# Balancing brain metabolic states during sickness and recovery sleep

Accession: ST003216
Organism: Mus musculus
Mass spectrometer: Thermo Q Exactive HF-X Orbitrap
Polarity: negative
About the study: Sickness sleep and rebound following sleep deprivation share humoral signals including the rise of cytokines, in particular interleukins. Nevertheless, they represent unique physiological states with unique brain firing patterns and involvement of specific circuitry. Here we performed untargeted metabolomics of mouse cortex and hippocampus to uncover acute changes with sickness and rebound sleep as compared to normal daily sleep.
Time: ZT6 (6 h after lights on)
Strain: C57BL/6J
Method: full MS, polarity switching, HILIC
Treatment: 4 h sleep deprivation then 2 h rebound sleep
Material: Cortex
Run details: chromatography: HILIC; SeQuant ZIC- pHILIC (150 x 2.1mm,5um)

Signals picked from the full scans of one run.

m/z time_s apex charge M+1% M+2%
494.3252 174 1.0e6 - - -
122.0362 174 9.8e5 - - -
213.0892 174 8.2e5 - - -
261.1341 174 8.1e5 - - -
225.0890 174 7.2e5 - - -
273.0913 174 7.2e5 - - -
162.0784 174 7.1e5 - - -
173.0828 174 6.9e5 - - -
175.0624 174 6.4e5 - - -
148.0627 174 5.9e5 - - -
200.0941 174 5.8e5 - - -
213.0407 174 5.3e5 - - -
174.0783 174 5.1e5 - - -
464.2781 174 4.4e5 - - -
202.0733 174 4.3e5 - - -
241.9961 174 4.2e5 - - -
161.0462 174 4.2e5 - - -
173.0461 174 4.2e5 - - -
252.1002 174 4.1e5 - - -
188.0926 174 4.0e5 - - -
110.0246 174 3.7e5 - - -
165.0780 174 3.5e5 - - -
190.0733 174 3.0e5 - - -
143.0348 176 2.9e6 - - -
469.1004 176 2.4e6 1 13 -
137.0354 176 1.9e6 - - -
129.0555 176 1.7e6 - - -
194.0490 176 1.6e6 - - -
133.0868 176 1.5e6 - - -
103.0036 176 1.3e6 - - -
99.0086 176 1.2e6 - - -
174.0228 176 1.2e6 - - -
188.0563 176 8.7e5 - - -
359.0300 176 7.8e5 - - -
372.1791 176 7.6e5 - - -
156.0665 176 7.5e5 - - -
131.0348 176 7.3e5 - - -
226.1083 176 7.1e5 - - -
468.1039 176 6.8e5 - - -
158.0462 176 6.1e5 - - -
122.0722 176 5.6e5 - - -
145.0141 176 5.5e5 - - -
156.0300 176 5.4e5 - - -
170.0821 176 5.3e5 - - -
112.0402 176 5.2e5 - - -
227.1042 176 5.0e5 - - -
159.1025 176 4.7e5 - - -
293.1503 176 4.3e5 - - -
201.0771 176 4.2e5 - - -
159.0658 176 4.1e5 - - -
187.0618 176 4.1e5 - - -
451.0899 176 4.0e5 - - -
157.0503 176 3.9e5 - - -
201.1243 176 3.8e5 - - -
99.0450 176 3.8e5 - - -
145.0869 176 3.5e5 - - -
185.0453 176 3.2e5 - - -
251.1041 176 3.0e5 - - -
73.0294 177 4.6e6 - - -
133.0504 177 3.5e6 - - -
115.0399 177 2.6e6 - - -
111.0086 177 2.5e6 - - -
134.0470 177 2.4e6 - - -
275.0884 177 2.1e6 - - -
180.0334 177 2.1e6 - - -
143.0712 177 1.4e6 - - -
213.0120 177 1.3e6 - - -
241.0829 177 1.2e6 - - -
131.0712 177 1.2e6 - - -
172.0977 177 1.1e6 - - -
145.0504 177 1.0e6 - - -
101.0243 177 9.9e5 - - -
325.0442 177 9.1e5 - - -
258.1457 177 8.8e5 - - -
86.0247 177 8.6e5 - - -
160.0618 177 8.1e5 - - -
130.0225 177 5.8e5 - - -
233.1029 177 5.1e5 - - -
220.0647 177 5.0e5 - - -
232.0686 177 5.0e5 - - -
187.0794 177 4.5e5 - - -
98.0246 177 4.1e5 - - -
215.1041 177 3.7e5 - - -
215.0924 177 3.7e5 - - -
114.0195 177 3.5e5 - - -
244.1300 177 3.1e5 - - -
103.9988 177 3.1e5 - - -
130.0507 178 1.9e6 - - -
91.0300 178 1.6e6 - - -
151.0511 178 1.2e6 - - -
152.5344 178 9.0e5 - - -
105.0456 178 7.5e5 - - -
306.0763 178 3.3e5 - - -
172.0628 179 3.9e5 - - -
91.0219 181 4.6e6 - - -
73.0294 181 2.8e6 - - -
129.0919 181 2.2e6 - - -
378.2412 181 1.2e6 1 17 -
189.0337 181 3.3e5 - - -
376.2255 181 3.1e5 - - -
106.0409 182 3.4e6 - - -
128.0351 183 2.7e6 - - -
89.0311 183 2.1e6 - - -
89.0392 183 3.6e5 - - -
157.1232 185 3.7e6 - - -
129.0191 186 3.7e6 - - -
138.0194 186 2.9e6 - - -
115.0762 187 4.5e6 - - -
101.0606 188 4.3e6 - - -
121.0293 188 3.9e6 - - -
93.0344 188 3.9e6 - - -
157.1232 188 3.8e6 - - -
87.0451 188 3.5e6 - - -
129.0919 188 2.3e6 - - -
84.0090 188 1.2e6 1 8 -
85.0295 188 1.1e6 - - -
93.0012 188 7.2e5 - - -
128.0351 189 3.5e6 - - -
73.0294 189 2.4e6 - - -
87.0088 190 3.4e6 - - -
187.0417 190 3.4e6 - - -
103.0399 190 2.5e6 - - -
146.0821 191 3.7e5 - - -
75.0087 192 3.3e6 - - -
117.0192 192 5.9e5 - - -
429.1908 192 3.2e5 - - -
115.0762 194 4.3e6 - - -
168.0135 196 4.6e5 - - -
89.0307 197 4.6e6 1 4 76
103.0399 197 2.8e6 - - -
89.0194 197 1.2e6 - - -
89.0393 197 8.8e5 - - -
106.0409 198 3.8e6 - - -
143.1075 198 3.1e6 - - -
83.0250 198 1.2e6 - - -
309.1124 198 4.4e5 - - -
167.0211 198 3.2e5 - - -
115.0763 199 4.4e6 - - -
101.0606 199 4.2e6 - - -
89.0315 199 3.1e6 - - -
75.0087 199 2.5e6 - - -
353.1450 199 1.0e6 - - -
169.0981 199 4.0e5 - - -
111.0198 200 4.3e6 - - -
91.0219 203 4.6e6 - - -
73.0295 204 2.2e6 - - -
290.0628 204 4.5e5 - - -
89.0397 205 1.8e6 - - -
281.0988 205 3.6e5 - - -
221.0121 208 1.2e6 - - -
273.0761 208 1.2e6 - - -
146.9658 208 3.6e5 - - -
87.0087 210 3.5e6 - - -
236.0046 211 1.1e6 - - -
96.9773 211 4.8e5 - - -
71.0138 215 1.9e6 - - -
166.0512 215 3.9e5 - - -
238.9378 215 3.3e5 - - -
196.0283 216 4.0e5 - - -
88.5970 216 3.3e5 - - -
89.2694 217 1.8e6 - - -
88.7802 217 1.7e6 - - -
289.0371 217 7.2e5 - - -
263.0407 217 5.2e5 - - -
142.0508 217 3.3e5 - - -
128.0351 218 3.6e6 - - -
179.0559 218 1.4e6 - - -
221.0121 220 1.9e6 - - -
160.0614 220 9.4e5 - - -
377.0405 220 7.1e5 - - -
270.9755 220 3.9e5 - - -
178.0178 222 8.6e5 - - -
88.9802 223 3.1e5 - - -
91.0219 225 4.9e6 - - -
129.0192 225 4.2e6 - - -
157.1232 225 3.9e6 - - -
191.0196 225 3.8e6 - - -
138.0195 225 3.2e6 - - -
223.1186 225 8.5e5 - - -
130.0507 225 4.7e5 - - -
106.0409 226 4.7e6 - - -
166.9935 226 1.2e6 - - -
132.0566 226 4.9e5 - - -
163.0399 226 3.3e5 - - -
372.9705 227 3.8e5 - - -
73.0294 228 2.8e6 - - -
84.0090 228 1.1e6 - - -
101.0606 229 4.1e6 - - -
103.0399 231 4.9e6 1 5 -
96.9695 231 1.7e6 - - -
135.0504 231 1.1e6 - - -
143.1076 232 3.2e6 - - -
138.0195 232 3.1e6 - - -
191.0196 234 4.8e6 - - -
121.0294 234 3.9e6 - - -
239.0437 234 2.0e6 - - -
129.0920 236 2.3e6 - - -
132.0566 236 3.9e5 - - -
169.0174 237 3.1e6 - - -
85.0295 237 1.2e6 1 7 -
